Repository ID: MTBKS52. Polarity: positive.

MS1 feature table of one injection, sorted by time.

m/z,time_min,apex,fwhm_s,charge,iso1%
434.242,9.11,1.5e1,6,-,-
426.145,9.11,1.3e1,6,-,-
119.046,9.11,1.2e1,3,-,-
457.220,9.11,1.1e1,3,-,-
790.380,9.12,6.0e1,4,1,64
130.963,9.12,5.3e1,3,-,-
425.132,9.12,5.2e1,4,-,-
811.319,9.12,1.2e1,5,-,-
486.099,9.12,5.1e1,4,-,-
281.101,9.12,4.3e1,5,-,-
369.167,9.12,3.3e1,4,-,-
489.243,9.12,3.2e1,4,-,-
467.233,9.12,3.1e1,4,-,-
489.108,9.12,2.5e1,4,-,-
405.216,9.13,3.6e1,4,-,-
129.055,9.13,1.3e1,4,-,-
221.051,9.13,1.3e1,3,-,-
288.289,9.15,3.2e1,5,-,-
171.994,9.15,1.3e1,10,-,-
258.241,9.19,3.7e1,5,-,-
115.968,9.19,2.0e1,2,-,-
130.968,9.20,5.0e1,20,-,-
143.962,9.20,1.1e1,4,-,-
128.951,9.22,5.3e1,31,-,-
159.968,9.22,1.3e1,7,-,-
139.992,9.23,2.1e1,4,-,-
112.961,9.24,1.4e1,6,-,-
409.161,9.25,1.7e1,3,-,-
110.017,9.26,3.3e1,22,-,-
112.956,9.27,1.4e1,4,-,-
117.960,9.27,1.2e1,4,-,-
141.962,9.29,3.8e1,7,-,-
241.889,9.30,1.4e1,5,-,-
179.107,9.30,1.1e1,5,-,-
159.966,9.32,1.3e1,6,-,-
169.976,9.33,2.3e1,5,-,-
111.983,9.35,2.5e1,5,-,-
111.979,9.37,2.1e1,5,-,-
111.520,9.38,2.0e1,23,-,-
143.961,9.40,1.3e1,7,-,-
130.966,9.42,4.3e1,10,-,-
184.984,9.42,1.8e1,6,-,-
288.292,9.44,1.4e1,2,-,-
141.962,9.46,4.1e1,20,-,-
111.983,9.46,2.0e1,10,-,-
112.517,9.47,1.2e1,5,-,-
113.014,9.50,1.4e1,5,-,-
182.972,9.51,1.7e1,5,-,-
139.989,9.58,3.0e1,17,-,-
159.966,9.59,1.1e1,8,-,-
140.991,9.61,1.1e1,6,-,-
241.888,9.63,1.7e1,9,-,-
115.965,9.64,2.2e1,30,-,-
111.980,9.65,1.9e1,3,-,-
100.507,9.67,2.1e1,41,-,-
194.114,9.67,1.2e1,3,-,-
112.958,9.68,1.2e1,7,-,-
169.979,9.72,1.3e1,6,-,-
130.967,9.73,4.6e1,41,-,-
184.985,9.73,1.7e1,5,-,-
111.985,9.74,2.3e1,5,-,-
333.198,9.74,1.6e1,3,-,-
241.883,9.74,1.5e1,8,-,-
140.993,9.75,1.4e1,6,-,-
100.509,9.76,2.2e1,5,-,-
128.952,9.78,4.4e1,68,-,-
141.959,9.78,4.1e1,10,-,-
115.964,9.78,2.6e1,13,-,-
128.949,9.80,3.9e1,4,-,-
154.996,9.80,1.9e1,3,-,-
186.958,9.84,4.8e1,45,-,-
112.967,9.87,1.1e1,5,-,-
159.971,9.88,1.5e1,3,-,-
112.957,9.90,1.4e1,4,-,-
141.959,9.92,3.9e1,7,-,-
111.982,10.00,2.0e1,6,-,-
112.516,10.01,1.2e1,5,-,-
159.961,10.02,1.5e1,4,-,-
241.888,10.03,1.5e1,8,-,-
241.882,10.05,1.6e1,3,-,-
186.961,10.06,3.1e1,4,-,-
437.190,10.06,1.8e1,6,-,-
416.208,10.06,1.6e1,6,-,-
461.275,10.06,1.6e1,8,-,-
460.264,10.07,5.5e1,5,-,-
141.960,10.08,4.2e1,5,-,-
415.209,10.09,3.7e1,5,-,-
130.965,10.09,3.4e1,19,-,-
111.983,10.10,1.8e1,6,-,-
171.990,10.10,1.1e1,6,-,-
184.983,10.11,1.5e1,5,-,-
140.991,10.11,1.2e1,3,-,-
141.962,10.12,3.8e1,5,-,-
154.991,10.16,1.7e1,5,-,-
112.517,10.16,1.4e1,7,-,-
169.976,10.17,1.6e1,4,-,-
361.313,10.17,1.5e1,7,-,-
241.887,10.19,1.9e1,5,-,-
165.986,10.19,1.1e1,5,-,-
139.989,10.20,3.2e1,35,-,-
346.292,10.22,4.9e1,14,1,27
141.961,10.23,4.1e1,9,-,-
113.016,10.23,1.7e1,5,-,-
360.312,10.25,5.1e1,4,-,-
135.117,10.25,2.3e1,12,-,-
186.957,10.26,3.8e1,18,-,-
191.178,10.26,2.4e1,8,-,-
139.992,10.26,2.2e1,4,-,-
241.883,10.26,1.4e1,7,-,-
382.263,10.27,2.2e1,3,-,-
143.961,10.27,1.8e1,9,-,-
779.295,10.28,1.2e1,8,-,-
139.988,10.29,2.8e1,7,-,-
515.320,10.29,2.6e1,8,-,-
568.229,10.29,1.1e1,3,-,-
732.299,10.30,2.4e1,4,-,-
569.231,10.30,2.3e1,3,-,-
733.293,10.30,2.0e1,6,-,-
404.339,10.31,6.0e1,4,-,-
677.369,10.31,2.8e1,5,-,-
366.141,10.32,3.4e1,3,-,-
705.824,10.32,1.9e1,5,-,-
113.013,10.32,1.5e1,3,-,-
376.307,10.33,1.7e1,11,-,-
706.830,10.33,1.4e1,6,-,-
261.219,10.33,5.3e1,8,-,-
368.139,10.33,3.5e1,9,2,57
355.275,10.33,1.4e1,5,-,-
354.267,10.34,5.9e1,5,-,-
702.343,10.34,1.8e1,4,-,-
678.374,10.34,1.8e1,4,-,-
498.311,10.35,3.5e1,9,-,-
335.254,10.36,5.9e1,10,-,-
367.642,10.36,2.8e1,6,-,-
705.325,10.36,2.6e1,5,-,-
405.339,10.36,2.6e1,7,-,-
732.287,10.36,1.9e1,3,-,-
243.206,10.36,1.4e1,7,-,-
158.002,10.36,1.2e1,3,-,-
186.958,10.37,3.3e1,13,-,-
569.232,10.37,1.9e1,3,-,-
615.303,10.38,1.3e1,2,-,-
112.517,10.38,1.2e1,7,-,-
448.359,10.38,1.3e1,5,-,-
391.318,10.39,2.0e1,8,-,-
341.266,10.40,1.6e1,3,-,-
141.961,10.41,4.0e1,4,-,-
382.260,10.41,3.4e1,9,-,-
425.288,10.41,2.7e1,8,-,-
241.885,10.42,2.0e1,6,-,-
101.070,10.44,1.3e1,4,-,-
492.267,10.46,4.1e1,4,-,-
111.521,10.47,2.0e1,11,-,-
452.239,10.47,2.0e1,6,-,-
182.982,10.47,1.4e1,3,-,-
617.240,10.49,1.3e1,4,-,-
184.985,10.49,2.1e1,10,-,-
213.152,10.50,1.1e1,4,-,-
139.989,10.51,3.2e1,20,-,-
117.961,10.53,1.2e1,8,-,-
367.143,10.55,3.7e1,8,-,-
368.138,10.55,2.3e1,9,-,-
733.304,10.55,1.5e1,4,-,-
141.986,10.55,1.2e1,7,-,-
366.144,10.56,1.9e1,5,-,-
497.307,10.58,2.9e1,9,-,-
571.239,10.58,1.3e1,7,-,-
358.162,10.59,1.1e1,4,-,-
115.964,10.60,3.1e1,28,-,-
261.220,10.61,5.4e1,8,-,-
705.323,10.61,2.7e1,2,-,-
704.825,10.61,1.3e1,4,-,-
468.306,10.61,1.3e1,3,-,-
286.116,10.61,1.2e1,7,-,-
569.231,10.61,1.1e1,5,-,-
182.991,10.63,1.4e1,4,-,-
130.967,10.64,3.5e1,32,-,-
732.287,10.64,2.1e1,3,-,-
595.288,10.64,1.9e1,6,-,-
705.819,10.64,1.3e1,5,-,-
169.979,10.64,1.2e1,8,-,-
617.261,10.65,1.5e1,6,-,-
577.281,10.65,1.2e1,8,-,-
304.303,10.67,1.3e1,4,-,-
158.001,10.67,1.3e1,6,-,-
110.017,10.69,3.5e1,119,-,-
154.987,10.70,1.6e1,4,-,-
140.997,10.71,1.5e1,10,-,-
112.960,10.72,1.6e1,8,-,-
141.959,10.76,4.3e1,19,-,-
140.993,10.76,1.3e1,5,-,-
101.072,10.77,1.2e1,8,-,-
143.958,10.82,2.1e1,9,-,-
141.956,10.82,3.1e1,3,-,-
113.014,10.82,1.3e1,15,-,-
186.962,10.83,3.3e1,5,-,-
184.985,10.83,2.3e1,4,-,-
140.991,10.87,1.1e1,5,-,-
115.966,10.88,2.7e1,20,-,-
520.261,10.88,1.6e1,5,-,-
113.011,10.88,1.2e1,4,-,-
241.884,10.89,1.6e1,7,-,-
112.515,10.90,1.6e1,12,-,-
117.962,10.91,1.2e1,9,-,-
141.961,10.92,3.9e1,14,-,-
143.961,10.95,2.0e1,6,-,-
111.519,10.96,2.9e1,32,-,-
112.518,10.98,1.1e1,4,-,-
278.216,11.00,5.1e1,7,-,-
140.993,11.02,1.4e1,3,-,-
333.136,11.02,1.2e1,3,-,-
113.964,11.04,5.4e1,76,-,-
130.967,11.04,3.1e1,22,-,-
112.962,11.06,1.1e1,4,-,-
139.990,11.07,2.9e1,4,-,-
145.953,11.07,1.4e1,3,-,-
141.956,11.08,3.0e1,8,-,-
241.882,11.08,1.1e1,5,-,-
701.368,11.11,2.0e1,9,-,-
558.175,11.14,2.8e1,4,-,-
143.962,11.14,2.4e1,7,-,-
461.194,11.16,1.1e1,5,-,-
307.187,11.17,1.1e1,6,-,-
184.986,11.18,2.2e1,13,-,-
337.271,11.19,4.8e1,10,-,-
139.990,11.19,2.9e1,4,-,-
528.242,11.19,2.7e1,7,-,-
561.170,11.19,2.5e1,6,-,-
500.267,11.19,1.2e1,5,-,-
480.302,11.20,2.5e1,7,-,-
115.962,11.21,2.1e1,3,-,-
542.322,11.22,4.8e1,10,-,-
500.277,11.22,1.7e1,4,-,-
452.239,11.24,4.1e1,5,-,-
619.242,11.25,1.8e1,3,-,-
112.517,11.25,1.6e1,21,-,-
287.628,11.25,1.5e1,6,-,-
1353.391,11.25,1.1e1,5,-,-
128.951,11.26,3.1e1,10,-,-
412.209,11.27,2.5e1,6,-,-
338.273,11.27,1.7e1,4,-,-
115.967,11.28,2.5e1,5,-,-
186.959,11.29,2.8e1,10,-,-
562.293,11.29,1.6e1,5,-,-
287.623,11.29,1.5e1,5,-,-
140.997,11.29,1.4e1,6,-,-
580.288,11.31,4.1e1,5,-,-
635.200,11.31,3.4e1,9,-,-
632.200,11.31,3.0e1,4,-,-
601.259,11.31,2.4e1,5,-,-
498.308,11.31,1.8e1,5,-,-
497.316,11.32,3.7e1,5,-,-
184.983,11.32,2.1e1,3,-,-
141.988,11.32,1.5e1,6,-,-
547.279,11.32,1.3e1,3,-,-
117.962,11.32,1.1e1,3,-,-
635.194,11.33,3.9e1,5,-,-
568.239,11.33,2.0e1,6,-,-
637.187,11.33,1.5e1,5,-,-
601.254,11.34,3.0e1,5,-,-
617.241,11.34,1.4e1,5,-,-
633.201,11.35,3.0e1,10,-,-
261.220,11.36,2.9e1,6,-,-
115.964,11.36,2.4e1,14,-,-
568.222,11.36,1.7e1,4,-,-
165.985,11.36,1.6e1,3,-,-
130.968,11.37,2.5e1,13,-,-
154.987,11.37,1.7e1,6,-,-
241.884,11.37,1.3e1,5,-,-
497.306,11.37,4.1e1,8,-,-
561.270,11.37,3.2e1,5,-,-
355.280,11.37,1.4e1,3,-,-
701.375,11.38,1.3e1,5,-,-
111.984,11.39,1.6e1,9,-,-
141.959,11.40,3.3e1,8,-,-
482.318,11.41,2.5e1,9,-,-
701.367,11.41,1.2e1,6,-,-
482.326,11.42,2.1e1,6,-,-
410.189,11.44,1.1e1,6,-,-
113.014,11.45,1.4e1,18,-,-
143.959,11.48,2.5e1,20,-,-
117.956,11.48,1.1e1,6,-,-
500.267,11.48,2.3e1,8,-,-
460.283,11.49,2.7e1,8,-,-
186.961,11.49,2.6e1,5,-,-
287.625,11.49,1.7e1,7,-,-
530.253,11.49,1.7e1,4,-,-
558.171,11.49,1.6e1,5,-,-
619.253,11.49,1.2e1,5,-,-
542.316,11.50,4.2e1,5,-,-
488.248,11.50,3.4e1,10,-,-
101.069,11.50,1.4e1,5,-,-
412.205,11.51,2.5e1,7,-,-
128.949,11.51,2.4e1,9,-,-
334.240,11.51,1.8e1,4,-,-
529.244,11.53,4.6e1,8,-,-
452.241,11.53,3.1e1,10,-,-
130.965,11.53,2.5e1,3,-,-
229.141,11.53,1.1e1,3,-,-
542.325,11.54,5.0e1,3,-,-
489.257,11.55,2.8e1,5,-,-
528.247,11.55,2.0e1,6,-,-
507.270,11.56,3.7e1,10,-,-
243.205,11.56,1.2e1,5,-,-
497.304,11.57,2.7e1,4,-,-
101.072,11.57,1.2e1,6,-,-
532.348,11.59,4.1e1,5,-,-
115.967,11.59,2.2e1,4,-,-
569.223,11.59,1.9e1,6,-,-
309.207,11.59,1.7e1,3,-,-
261.219,11.59,4.6e1,5,-,-
619.255,11.59,1.6e1,3,-,-
498.314,11.59,1.1e1,6,-,-
635.207,11.60,1.5e1,4,-,-
515.325,11.60,1.3e1,7,-,-
140.990,11.62,1.4e1,6,-,-
100.010,11.62,1.1e1,7,-,-
533.347,11.63,1.6e1,7,-,-
633.190,11.63,1.2e1,7,-,-
580.294,11.64,1.5e1,11,-,-
169.975,11.64,1.2e1,5,-,-
568.230,11.64,2.5e1,3,-,-
130.969,11.64,1.8e1,12,-,-
128.952,11.65,2.4e1,20,-,-
597.297,11.67,2.9e1,3,-,-
141.988,11.69,1.9e1,9,-,-
523.269,11.69,1.1e1,4,-,-
139.987,11.72,3.5e1,6,-,-
338.271,11.72,1.4e1,9,-,-
165.984,11.72,1.2e1,5,-,-
619.279,11.73,2.4e1,7,-,-
139.989,11.75,3.9e1,32,-,-
597.299,11.75,3.7e1,3,-,-
141.957,11.80,3.2e1,14,-,-
115.967,11.80,3.0e1,10,-,-
165.989,11.80,1.2e1,6,-,-
522.279,11.81,4.7e1,10,-,-
113.015,11.81,1.8e1,9,-,-
523.275,11.82,1.5e1,5,-,-
149.956,11.82,1.2e1,7,-,-
111.984,11.82,1.2e1,4,-,-
101.073,11.83,1.2e1,5,-,-
112.516,11.84,1.9e1,36,-,-
112.956,11.84,1.2e1,5,-,-
139.990,11.85,4.4e1,7,-,-
454.293,11.86,2.4e1,7,-,-
113.012,11.88,1.6e1,5,-,-
143.959,11.89,2.9e1,15,-,-
507.258,11.89,1.7e1,7,-,-
138.979,11.89,1.2e1,3,-,-
100.507,11.90,3.7e1,39,-,-
165.982,11.90,1.1e1,6,-,-
529.245,11.91,1.6e1,5,-,-
336.264,11.91,1.4e1,5,-,-
496.342,11.92,5.0e1,3,-,-
141.960,11.92,3.8e1,14,-,-
113.964,11.93,4.0e1,53,-,-
141.985,11.93,2.4e1,7,-,-
112.961,11.95,1.1e1,9,-,-
140.994,11.97,2.4e1,10,-,-
101.069,11.99,1.8e1,9,-,-
335.260,12.00,4.7e1,3,-,-
111.981,12.01,1.2e1,5,-,-
445.309,12.02,1.3e1,6,-,-
117.960,12.03,1.3e1,16,-,-
154.986,12.06,1.9e1,8,-,-
357.263,12.07,2.8e1,6,-,-
335.263,12.11,2.2e1,5,-,-
165.987,12.11,1.6e1,10,-,-
143.957,12.14,2.9e1,4,-,-
184.985,12.14,3.7e1,35,-,-
115.965,12.15,3.0e1,32,-,-
518.315,12.16,2.9e1,8,-,-
101.073,12.16,1.2e1,4,-,-
186.959,12.17,2.5e1,7,-,-
579.293,12.18,3.3e1,6,-,-
141.984,12.18,2.7e1,6,-,-
480.308,12.18,2.1e1,5,-,-
137.965,12.18,1.4e1,3,-,-
262.147,12.20,1.1e1,7,-,-
113.013,12.21,2.2e1,6,-,-
141.960,12.22,3.3e1,5,-,-
579.279,12.23,2.2e1,5,-,-
140.996,12.23,1.9e1,4,-,-
113.961,12.24,3.4e1,5,-,-
128.950,12.24,2.5e1,7,-,-
223.989,12.24,1.4e1,8,-,-
115.963,12.27,3.0e1,5,-,-
241.887,12.27,2.4e1,7,-,-
128.954,12.30,1.7e1,5,-,-
165.988,12.30,1.6e1,4,-,-
154.992,12.30,1.2e1,3,-,-
130.966,12.31,1.9e1,7,-,-
184.984,12.33,3.9e1,5,-,-
143.960,12.33,3.6e1,13,-,-
145.959,12.34,1.6e1,4,-,-
117.963,12.35,1.2e1,8,-,-
115.965,12.40,3.2e1,24,-,-
100.012,12.40,1.4e1,4,-,-
128.953,12.41,1.8e1,3,-,-
